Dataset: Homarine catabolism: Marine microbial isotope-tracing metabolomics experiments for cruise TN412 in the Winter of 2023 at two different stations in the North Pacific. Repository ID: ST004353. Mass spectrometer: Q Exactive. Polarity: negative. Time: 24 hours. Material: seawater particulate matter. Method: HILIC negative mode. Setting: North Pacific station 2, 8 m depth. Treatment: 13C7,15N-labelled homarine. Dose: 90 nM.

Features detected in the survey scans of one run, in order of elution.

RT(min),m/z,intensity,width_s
15.39,170.046,6.9e4,13
15.39,215.094,5.5e4,30
15.39,93.019,4.6e4,10
15.41,202.073,2.4e5,64
15.41,165.077,1.2e5,13
15.41,151.050,1.1e5,13
15.41,164.065,7.3e4,26
15.41,125.071,7.1e4,12
15.41,154.965,5.9e4,9
15.42,186.078,3.5e5,66
15.42,115.014,9.1e4,7
15.42,219.088,7.6e4,9
15.42,123.030,6.5e4,10
15.42,85.003,5.5e4,13
15.42,168.077,5.1e4,11
15.44,119.035,9.0e4,30
15.44,100.998,8.3e4,7
15.44,93.028,8.0e4,44
15.44,116.034,6.4e4,8
15.44,187.073,6.1e4,9
15.44,129.045,5.8e4,9
15.46,172.062,2.7e5,25
15.46,117.020,1.7e5,19
15.46,210.908,9.2e4,14
15.46,144.019,7.3e4,28
15.46,95.979,6.6e4,23
15.46,118.004,6.6e4,14
15.46,96.044,6.5e4,50
15.46,217.073,4.9e4,10
15.46,152.082,4.8e4,8
15.47,156.056,1.4e5,19
15.47,115.029,1.3e5,17
15.47,180.077,7.4e4,31
15.47,141.020,7.0e4,8
15.47,215.009,6.7e4,15
15.47,252.921,5.6e4,27
15.47,187.098,4.8e4,8
15.47,196.927,4.1e4,10
15.47,170.071,4.0e4,4
15.49,138.019,5.3e4,39
